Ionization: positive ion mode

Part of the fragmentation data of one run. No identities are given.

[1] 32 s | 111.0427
above 50% of base peak | 111.043
5-20% | 100.023, 108.036, 87.004

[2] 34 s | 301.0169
above 50% of base peak | 221.055
20-50% | 186.092, 222.053
5-20% | 157.082, 206.028, 185.081, 299.143, 169.059, 147.051, 219.048, 223.048, 236.124, 133.080, 187.092

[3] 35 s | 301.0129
above 50% of base peak | 221.059, 186.088
20-50% | 223.056, 185.081
5-20% | 301.017, 108.068, 204.032, 197.010, 247.078, 131.060, 128.030, 201.037, 99.087, 251.091

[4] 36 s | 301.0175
above 50% of base peak | 221.056
20-50% | 186.090, 223.057, 185.080
5-20% | 301.017, 184.068, 137.058, 222.061, 299.132, 123.043, 157.083, 141.019, 141.098, 151.037

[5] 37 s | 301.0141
above 50% of base peak | 221.060, 186.090
20-50% | 223.057
5-20% | 185.085, 222.063, 203.051, 123.116, 204.031, 108.070
below 5% | 299.097, 135.044, 209.105, 133.058, 187.097

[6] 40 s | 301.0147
above 50% of base peak | 221.059
20-50% | 186.090, 185.084, 223.056
5-20% | 222.061, 204.032, 127.075, 151.043, 187.094, 155.074, 299.109
below 5% | 181.051, 184.075, 129.002

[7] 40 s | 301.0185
above 50% of base peak | 221.058
20-50% | 186.091, 222.057
5-20% | 185.081, 223.057, 301.016, 204.031, 299.143, 115.037, 169.063, 299.107, 157.086, 281.069, 107.061

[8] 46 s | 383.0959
above 50% of base peak | 383.096
5-20% | 203.049, 109.030, 185.038, 362.874, 139.050, 209.079, 240.058, 183.116, 245.033, 85.032
below 5% | 116.967, 221.048, 296.164

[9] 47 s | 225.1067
above 50% of base peak | 225.110
5-20% | 217.082, 163.110, 164.069, 199.094, 149.005, 189.074, 189.034, 81.035, 139.075, 185.050, 207.099, 155.102, 178.081

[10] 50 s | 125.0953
above 50% of base peak | 125.096
20-50% | 107.088
5-20% | 83.050, 84.964, 75.019, 81.074, 110.055, 78.032
below 5% | 110.037

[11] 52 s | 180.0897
above 50% of base peak | 171.086, 180.089
5-20% | 125.100, 159.024, 161.025, 118.043, 121.065, 164.100, 123.042, 148.053, 127.051, 141.051, 109.073, 131.007

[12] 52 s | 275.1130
above 50% of base peak | 275.109
5-20% | 209.024, 259.108, 184.079, 235.081, 221.091, 147.073, 189.099, 239.039, 94.065, 151.079, 181.046, 184.033, 185.016

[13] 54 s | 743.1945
above 50% of base peak | 383.095
5-20% | 384.100, 485.121, 385.111, 563.149, 383.145, 569.091, 228.167, 248.004
below 5% | 123.048, 381.073, 443.064, 478.889, 586.171

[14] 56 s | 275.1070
above 50% of base peak | 275.108
5-20% | 207.066, 169.092, 148.054, 259.118, 204.070, 217.104, 192.062, 137.062, 253.066, 125.097, 257.146, 208.030, 235.084

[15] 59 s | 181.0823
above 50% of base peak | 181.082
below 5% | 155.075, 165.092, 113.064, 139.034, 149.037, 137.054, 146.019, 169.078, 162.099, 158.023, 162.058, 110.059, 141.014

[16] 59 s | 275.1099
above 50% of base peak | 275.109
5-20% | 221.116, 207.056, 259.109, 165.097, 229.032, 202.041, 221.082, 252.975, 217.106, 136.991, 237.998, 99.080, 123.077

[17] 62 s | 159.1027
above 50% of base peak | 141.090
5-20% | 97.063, 123.079, 81.071, 138.027, 106.991, 111.115
below 5% | 139.035, 95.088, 140.032, 142.095, 121.064, 125.004

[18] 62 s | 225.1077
above 50% of base peak | 225.110
5-20% | 203.021, 107.086, 160.065, 216.064, 179.085, 93.069, 151.114, 130.077, 127.070, 183.100, 198.044, 165.125, 136.074

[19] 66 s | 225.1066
above 50% of base peak | 188.072, 83.052, 153.960, 207.094, 99.044
20-50% | 179.106, 184.969, 218.116, 207.141, 95.082, 139.041, 160.039, 169.087

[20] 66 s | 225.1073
above 50% of base peak | 225.109
5-20% | 207.094, 197.088, 165.056, 215.027, 129.025, 107.052, 137.101
below 5% | 144.992, 196.096, 95.046, 174.063, 191.057, 125.094

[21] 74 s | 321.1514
above 50% of base peak | 321.152
20-50% | 304.139, 303.149
5-20% | 319.127, 189.113, 111.040, 253.069, 161.022, 207.040, 81.037, 278.134, 190.942, 209.062, 181.051

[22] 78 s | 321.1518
above 50% of base peak | 321.151, 303.140
20-50% | 319.133, 185.044
5-20% | 181.092, 273.987, 286.994, 234.105, 85.030, 147.053, 243.109, 143.108, 302.114, 203.036

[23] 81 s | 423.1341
above 50% of base peak | 223.093, 291.085, 225.108, 139.039
20-50% | 123.042
5-20% | 165.058, 292.092, 224.094, 203.056, 181.055, 208.065, 200.042, 312.101, 189.051

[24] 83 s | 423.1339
above 50% of base peak | 291.085, 223.094, 139.038
20-50% | 225.108
5-20% | 292.090, 165.055, 189.051, 207.061, 137.058, 123.041, 95.048, 407.098
below 5% | 226.108, 339.123

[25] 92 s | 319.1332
above 50% of base peak | 319.136
5-20% | 168.076, 159.116, 155.072, 301.000, 139.040, 261.130, 233.080, 153.020, 257.028, 299.074, 317.115, 253.106, 220.059

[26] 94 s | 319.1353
above 50% of base peak | 319.138
5-20% | 228.078, 157.044, 201.059, 303.154, 144.085, 139.037, 169.086, 166.093, 217.075, 181.010, 224.064, 261.129, 125.095

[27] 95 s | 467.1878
above 50% of base peak | 467.188
20-50% | 281.099
5-20% | 267.123, 249.037, 419.169, 225.112, 271.120, 293.051, 318.075, 319.110, 384.009, 129.069, 263.087, 265.137

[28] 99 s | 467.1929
above 50% of base peak | 467.187
5-20% | 267.151, 181.044, 237.107, 269.136, 296.126, 309.103, 251.113, 265.107, 425.108, 157.094, 268.125, 334.150, 127.038

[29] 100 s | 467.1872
above 50% of base peak | 467.190
5-20% | 437.198, 209.045, 119.055, 205.042, 277.061, 299.054, 152.074, 217.077, 110.978, 261.024, 297.028, 389.047, 283.162

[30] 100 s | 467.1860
above 50% of base peak | 467.190
5-20% | 199.001, 267.116, 301.072, 269.127, 139.039, 241.062, 268.136, 245.082, 291.060, 217.052, 423.125, 203.071, 262.101

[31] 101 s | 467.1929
above 50% of base peak | 467.190
5-20% | 265.103, 292.107, 239.089, 323.115, 287.134, 376.040, 287.046, 250.072, 143.105, 209.079, 285.059, 373.115, 161.063

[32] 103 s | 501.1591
above 50% of base peak | 501.159
5-20% | 137.058, 206.071, 153.062, 227.126, 297.070, 299.149, 499.165, 217.995, 179.040
below 5% | 291.090, 183.100, 250.097, 222.999

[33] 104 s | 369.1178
above 50% of base peak | 321.119
20-50% | 369.115, 322.134, 277.096
5-20% | 251.071, 233.071, 211.093, 295.120, 207.042, 287.081, 196.021, 217.080, 155.000, 175.112

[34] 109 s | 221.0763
above 50% of base peak | 221.078
5-20% | 189.050, 124.047, 137.070, 173.091, 171.081, 171.106, 131.007, 150.019, 192.063, 196.066, 135.115, 163.084, 186.004

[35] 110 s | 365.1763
above 50% of base peak | 365.177
20-50% | 347.166
5-20% | 167.068, 168.079, 111.048, 317.080, 363.144, 219.060, 85.030, 245.126, 170.131, 185.123, 295.106, 277.096

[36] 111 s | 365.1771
above 50% of base peak | 365.176
20-50% | 347.170
5-20% | 167.072, 348.170, 137.059, 333.124, 189.081, 309.164, 363.160, 182.065, 264.153, 103.042, 185.094, 185.074

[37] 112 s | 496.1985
above 50% of base peak | 185.080
5-20% | 153.051, 347.131, 251.117, 283.151, 186.082, 317.130, 453.125, 281.099, 309.119
below 5% | 137.058, 203.022, 282.126

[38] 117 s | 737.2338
above 50% of base peak | 498.152
20-50% | 185.079, 499.153
5-20% | 501.150, 502.158, 351.101, 499.653, 373.075, 268.066, 153.052, 203.028, 227.088, 445.098, 286.033

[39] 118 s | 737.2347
above 50% of base peak | 498.149, 498.653
20-50% | 499.156
5-20% | 186.083, 185.080, 501.161, 517.125, 259.063, 500.144, 403.089, 268.066, 502.157, 158.993, 311.039

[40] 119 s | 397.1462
above 50% of base peak | 167.072, 209.072, 395.130, 197.107, 331.092, 121.011, 232.063
20-50% | 104.108, 292.124, 234.090, 302.083, 237.097, 285.090, 147.048

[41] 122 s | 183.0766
above 50% of base peak | 183.078
5-20% | 125.059, 154.063, 153.058, 123.046, 155.033
below 5% | 163.026, 161.063, 159.965, 140.049, 127.058, 163.049, 153.015, 148.069

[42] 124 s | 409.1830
above 50% of base peak | 409.184
5-20% | 365.147, 391.191, 371.222
below 5% | 205.089, 251.086, 183.066, 321.118, 123.118, 233.069, 230.145, 277.085, 172.038, 195.073

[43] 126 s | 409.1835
above 50% of base peak | 409.185
5-20% | 391.191
below 5% | 321.122, 251.080, 213.078, 151.039, 407.187, 406.670, 209.078, 225.110, 392.198, 365.143, 211.093, 207.050

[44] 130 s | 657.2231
above 50% of base peak | 271.031
20-50% | 156.011
5-20% | 272.034, 273.031, 409.185, 95.084
below 5% | 81.036

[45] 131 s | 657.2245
above 50% of base peak | 271.031
20-50% | 156.012
5-20% | 273.026, 207.139, 225.146
below 5% | 272.034

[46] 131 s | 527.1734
above 50% of base peak | 527.175
20-50% | 271.034
5-20% | 329.085, 267.163, 156.011, 221.077, 283.152, 220.065, 255.117
below 5% | 465.161, 341.171, 195.099, 154.075, 151.037

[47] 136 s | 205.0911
above 50% of base peak | 205.090
20-50% | 183.077
5-20% | 161.066
below 5% | 163.027, 126.044, 189.042, 139.051, 184.036, 145.017, 169.087, 95.084, 162.069, 199.048, 135.076

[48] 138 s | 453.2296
above 50% of base peak | 453.231
20-50% | 435.216
5-20% | 436.216, 451.208
below 5% | 409.173, 309.216, 435.298, 171.016, 221.047, 268.068, 271.097, 407.070, 153.014, 167.066

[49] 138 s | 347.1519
above 50% of base peak | 181.085, 175.070, 167.067, 302.106
20-50% | 329.150, 331.161, 303.108, 297.109, 193.085, 149.061, 180.076, 121.068, 219.075, 147.045

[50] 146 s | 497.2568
above 50% of base peak | 497.257
20-50% | 479.247
5-20% | 495.239, 137.059, 480.250, 271.090, 267.158, 211.092
below 5% | 285.024, 197.074, 187.130, 464.162, 281.130, 479.190

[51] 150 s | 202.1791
above 50% of base peak | 143.105, 202.181
5-20% | 144.109, 127.038, 141.059, 189.999
below 5% | 180.073, 183.098

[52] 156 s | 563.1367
above 50% of base peak | 563.138
5-20% | 323.147, 181.050, 365.083, 267.158
below 5% | 462.079, 321.124, 295.162, 319.119, 561.185, 323.179, 503.317, 482.662, 81.033

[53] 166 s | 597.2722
above 50% of base peak | 597.272
5-20% | 539.266, 481.262, 540.271
below 5% | 267.153, 151.039, 421.176, 351.195, 351.140, 567.295, 595.222, 347.148, 541.279, 352.179

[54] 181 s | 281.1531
above 50% of base peak | 107.049, 133.063, 281.156
20-50% | 187.110, 268.096
5-20% | 147.079, 161.097, 225.048, 98.974, 134.067, 158.997, 187.069, 185.045, 145.073

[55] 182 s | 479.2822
above 50% of base peak | 479.281, 107.050
20-50% | 281.153
5-20% | 133.063, 187.112, 149.060, 227.105, 145.062, 305.158, 331.163, 147.077, 195.102, 151.075, 137.063

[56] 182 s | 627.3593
above 50% of base peak | 627.356
5-20% | 624.031, 625.305
below 5% | 625.031, 567.300, 623.035, 179.068, 248.917, 283.152, 181.050, 243.947, 253.061, 504.279, 222.074

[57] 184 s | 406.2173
above 50% of base peak | 406.217
5-20% | 403.709, 144.075, 188.099
below 5% | 177.111, 395.228, 267.091, 373.730, 133.085, 89.060, 211.118, 188.060, 151.049, 387.139

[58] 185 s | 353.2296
above 50% of base peak | 353.229
20-50% | 351.179
5-20% | 351.206, 335.221
below 5% | 143.085, 149.094, 258.077, 233.151, 350.199, 167.065, 336.220, 267.085, 91.057, 333.206

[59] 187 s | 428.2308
above 50% of base peak | 428.231
5-20% | 425.722, 188.102, 166.090, 133.084, 426.224
below 5% | 210.116, 425.223, 89.059, 232.123, 251.079, 144.073, 426.722, 417.253

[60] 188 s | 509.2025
above 50% of base peak | 181.049
5-20% | 343.103, 182.053, 199.061, 325.094

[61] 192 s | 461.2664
above 50% of base peak | 133.085, 89.059, 177.109
20-50% | 144.077, 188.102, 166.089, 221.136, 210.118
5-20% | 199.129, 155.098, 102.068, 232.122, 283.169, 254.142

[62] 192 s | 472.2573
above 50% of base peak | 472.257
5-20% | 469.248, 469.748, 461.271, 89.061, 188.103, 177.113, 133.085
below 5% | 166.090, 254.139, 232.128, 470.293, 470.246, 469.321

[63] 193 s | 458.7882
above 50% of base peak | 89.060, 133.087
20-50% | 177.110, 457.145, 166.087, 232.131, 155.099, 199.124, 221.137, 144.078
5-20% | 210.116, 80.055, 168.110, 124.080

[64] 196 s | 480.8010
above 50% of base peak | 89.061, 133.086
20-50% | 221.141, 479.254, 166.089, 177.109, 188.099, 199.125
5-20% | 232.125, 210.119, 254.137, 479.170, 478.247, 103.037

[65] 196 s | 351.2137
above 50% of base peak | 351.212
5-20% | 333.200, 349.194, 235.094
below 5% | 293.168, 334.220, 89.060, 293.134, 123.111, 167.072, 181.051, 331.143, 264.159, 159.840

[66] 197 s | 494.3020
above 50% of base peak | 133.085, 89.059, 177.112
20-50% | 155.098, 199.125, 221.138, 102.067, 124.080
5-20% | 243.152, 491.250, 175.096, 111.072, 265.161, 146.092

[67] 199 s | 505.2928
above 50% of base peak | 89.059, 133.085
20-50% | 210.115, 166.087, 177.115, 221.138, 188.102, 178.119, 134.088
5-20% | 144.077, 265.165, 153.086, 503.169, 240.101

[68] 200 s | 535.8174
above 50% of base peak | 133.086, 89.060, 527.311, 210.115, 527.807
20-50% | 177.108, 166.088, 254.148, 188.098, 232.130, 221.139, 524.833
5-20% | 320.687, 528.300

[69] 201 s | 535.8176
above 50% of base peak | 527.302, 535.823, 89.060, 133.084, 166.091
20-50% | 177.115, 221.143, 144.075, 188.105, 335.190, 527.805, 210.112, 533.273, 298.174

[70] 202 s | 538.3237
above 50% of base peak | 133.085, 89.059, 177.113
20-50% | 155.097, 199.124, 221.138, 535.288
5-20% | 536.323, 124.082, 527.303, 210.110, 265.167, 164.103, 243.148

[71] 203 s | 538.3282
above 50% of base peak | 133.085, 177.112, 89.060
20-50% | 155.100, 221.139, 199.124
5-20% | 124.081, 102.067, 80.055, 168.107, 87.044, 243.154, 164.104, 535.290

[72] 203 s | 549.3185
above 50% of base peak | 89.059, 133.084, 177.111
20-50% | 188.103, 144.078, 166.091, 210.116, 549.316, 221.137, 232.126
5-20% | 87.042, 276.155, 230.154, 243.150

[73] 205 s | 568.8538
above 50% of base peak | 133.084, 184.074, 89.060, 177.111, 166.089
20-50% | 232.127, 188.102, 210.115, 567.310, 254.141, 144.074
5-20% | 221.142, 276.155, 87.043

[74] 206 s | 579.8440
above 50% of base peak | 579.838, 133.087, 188.102, 177.111
20-50% | 571.326, 166.092, 209.079, 571.816, 232.130, 89.061, 210.115, 254.148, 339.119, 577.860

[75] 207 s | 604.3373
above 50% of base peak | 604.335
5-20% | 602.361, 601.844, 89.060, 593.848, 593.346, 601.331
below 5% | 188.102, 177.111, 133.083, 210.118, 232.129, 147.100, 166.089

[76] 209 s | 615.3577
above 50% of base peak | 133.085, 89.060, 177.108, 210.115, 254.140, 166.090
20-50% | 144.076, 243.151, 232.127, 221.135, 133.051
5-20% | 615.352, 283.173, 188.102

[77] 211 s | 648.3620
above 50% of base peak | 648.362
5-20% | 646.381, 645.885, 645.349, 89.060, 133.083, 637.873, 637.375
below 5% | 177.113, 210.117, 166.091, 276.162, 298.172, 232.131

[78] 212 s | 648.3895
above 50% of base peak | 177.113, 133.084, 89.059
20-50% | 221.139, 199.126, 646.397, 265.165, 645.345, 645.884
5-20% | 155.100, 243.151, 102.067, 164.103, 646.354

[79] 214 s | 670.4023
above 50% of base peak | 89.060, 133.085, 667.360, 181.047, 667.889
20-50% | 199.124, 177.112, 668.389, 659.379, 243.148, 221.142, 265.159, 124.083, 668.346

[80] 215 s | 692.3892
above 50% of base peak | 692.390
20-50% | 689.907, 690.410
5-20% | 689.379, 681.393, 133.087
below 5% | 351.217, 177.112, 89.059, 188.100, 144.078, 349.203, 134.091, 166.089

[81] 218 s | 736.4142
above 50% of base peak | 736.415
5-20% | 733.936, 734.435, 733.407, 133.085, 725.422
below 5% | 177.111, 144.075, 726.424, 89.060, 732.377, 349.181, 166.088, 291.118

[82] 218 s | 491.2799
above 50% of base peak | 188.103, 89.058, 133.087, 166.088
20-50% | 144.078, 177.109, 489.238, 254.142, 146.091, 210.117, 235.792
5-20% | 221.128, 488.935, 232.131

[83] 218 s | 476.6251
above 50% of base peak | 133.085, 89.060, 177.113
20-50% | 124.080, 102.067, 155.098, 146.095, 80.055
5-20% | 221.138, 199.124, 87.046, 131.071, 134.088, 164.105

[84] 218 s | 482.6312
above 50% of base peak | 177.112, 89.060, 133.084, 124.081, 155.099
20-50% | 102.069, 188.105, 232.134, 166.090, 199.129, 144.075, 146.095, 265.164, 80.054

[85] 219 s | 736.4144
above 50% of base peak | 736.415
20-50% | 733.930
5-20% | 734.437, 733.401, 351.211, 725.410, 89.059, 221.132
below 5% | 177.108, 725.926, 397.276, 405.170, 377.191, 441.263

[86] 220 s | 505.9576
above 50% of base peak | 89.060, 133.084, 177.112
20-50% | 155.100, 124.081, 102.067, 221.134, 199.125, 166.090
5-20% | 80.055, 188.103, 146.093, 134.088, 144.078

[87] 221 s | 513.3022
above 50% of base peak | 133.085, 89.060, 177.112
20-50% | 166.087, 221.138, 511.282, 155.101, 124.081, 188.100, 102.067, 146.091, 80.055, 199.126, 232.131

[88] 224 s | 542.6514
above 50% of base peak | 133.085, 166.089, 89.061, 177.113, 188.104
20-50% | 221.138, 540.957, 144.078, 124.081, 210.115, 540.624
5-20% | 199.121, 232.125, 164.105

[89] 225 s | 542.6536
above 50% of base peak | 133.085, 89.061, 177.109, 188.103
20-50% | 144.078, 166.090, 102.068, 80.055, 540.628, 221.142, 210.116, 199.127, 146.093, 124.077

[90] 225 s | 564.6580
above 50% of base peak | 133.085, 89.057, 177.113
20-50% | 102.066, 199.124, 166.091, 221.137, 87.043, 146.093, 124.080, 210.115, 155.106, 190.120, 144.080

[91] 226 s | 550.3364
above 50% of base peak | 133.087, 177.112
20-50% | 89.061, 155.098, 221.139, 124.079, 548.298, 335.186, 102.068, 547.280
5-20% | 232.127, 87.046, 199.126, 80.053
